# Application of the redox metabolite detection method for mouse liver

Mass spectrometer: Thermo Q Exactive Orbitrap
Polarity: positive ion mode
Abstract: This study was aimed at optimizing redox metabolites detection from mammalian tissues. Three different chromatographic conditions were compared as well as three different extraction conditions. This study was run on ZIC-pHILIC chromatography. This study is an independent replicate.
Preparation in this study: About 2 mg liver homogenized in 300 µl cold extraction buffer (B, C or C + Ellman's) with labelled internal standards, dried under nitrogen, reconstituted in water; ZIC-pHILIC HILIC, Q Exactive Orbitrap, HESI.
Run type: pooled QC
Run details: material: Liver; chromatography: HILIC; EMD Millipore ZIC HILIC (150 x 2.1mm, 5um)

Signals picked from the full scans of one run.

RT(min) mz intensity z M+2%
1.22 256.175 3.3e4 - -
1.22 156.991 3.1e4 - -
1.22 888.798 3.0e4 - -
1.22 392.373 3.0e4 - -
1.22 193.002 2.9e4 - -
1.22 338.341 2.4e4 - -
1.22 202.922 2.3e4 - -
1.22 284.295 2.3e4 - -
1.25 169.122 3.6e4 - -
1.25 332.999 3.4e4 - -
1.25 279.180 2.7e4 - -
1.27 74.098 2.4e5 - -
1.27 74.103 3.6e4 - -
1.27 109.101 3.4e4 - -
1.27 275.258 2.9e4 - -
1.27 417.377 2.7e4 - -
1.27 332.005 2.5e4 - -
1.30 364.136 4.2e4 - -
1.30 200.165 4.1e4 - -
1.30 358.980 3.6e4 - -
1.30 713.647 3.4e4 - -
1.30 118.068 2.8e4 - -
1.30 333.300 2.7e4 - -
1.32 926.813 4.0e4 - -
1.32 74.103 2.9e4 - -
1.32 155.118 2.9e4 - -
1.32 118.065 2.4e4 - -
1.35 128.143 2.6e4 - -
1.35 450.369 2.6e4 - -
1.35 126.091 2.5e4 - -
1.37 141.091 3.8e4 - -
1.37 892.829 3.7e4 - -
1.37 344.892 3.3e4 - -
1.37 185.117 3.2e4 - -
1.37 411.179 2.8e4 - -
1.37 188.130 2.7e4 - -
1.40 274.910 5.1e4 - -
1.40 235.180 3.5e4 - -
1.40 527.435 2.4e4 - -
1.40 356.222 2.3e4 - -
1.42 415.042 5.2e4 - -
1.42 769.709 3.7e4 - -
1.42 135.080 3.2e4 - -
1.42 783.725 3.1e4 - -
1.42 229.086 3.1e4 - -
1.42 472.363 2.7e4 - -
1.42 220.133 2.4e4 - -
1.42 87.092 2.3e4 - -
1.45 168.946 5.0e4 - -
1.45 180.160 3.6e4 - -
1.45 194.154 2.3e4 - -
1.47 226.098 4.6e4 - -
1.47 378.261 2.6e4 - -
1.47 406.280 2.4e4 - -
1.50 250.892 4.4e4 - -
1.50 241.155 3.6e4 - -
1.50 927.817 2.6e4 - -
1.52 159.157 5.2e4 - -
1.52 74.101 2.8e4 - -
1.52 128.071 2.4e4 - -
1.52 322.910 2.3e4 - -
1.55 74.099 2.0e5 - -
1.55 74.100 6.2e4 - -
1.55 229.235 3.7e4 - -
1.55 220.178 3.0e4 - -
1.57 74.080 5.9e4 - -
1.57 588.447 4.4e4 - -
1.57 244.191 3.6e4 - -
1.57 213.233 2.6e4 - -
1.57 116.017 2.5e4 - -
1.60 122.096 3.0e4 - -
1.60 340.268 3.0e4 - -
1.60 319.284 2.6e4 - -
1.60 252.159 2.6e4 - -
1.60 404.236 2.6e4 - -
1.62 449.294 4.3e4 - -
1.62 143.107 3.3e4 - -
1.62 422.338 3.1e4 - -
1.62 184.920 2.7e4 - -
1.65 853.802 4.0e4 - -
1.65 685.616 3.9e4 - -
1.65 357.282 3.1e4 - -
1.65 337.143 3.0e4 - -
1.67 164.067 3.7e4 - -
1.75 866.589 2.5e5 - -
1.75 749.532 1.8e5 1 -
1.75 603.535 1.8e5 1 -
1.75 662.571 1.4e5 - -
1.75 387.290 9.4e4 - -
1.75 665.465 5.2e4 - -
1.77 625.518 2.7e5 - -
1.77 885.366 2.5e5 1 -
1.77 638.571 2.1e5 - -
1.77 684.554 1.9e5 - -
1.77 601.520 1.8e5 - -
1.77 834.526 1.8e5 - -
1.77 623.502 1.7e5 - -
1.77 608.524 1.7e5 - -
1.80 818.567 2.7e5 1 -
1.80 902.394 2.6e5 1 -
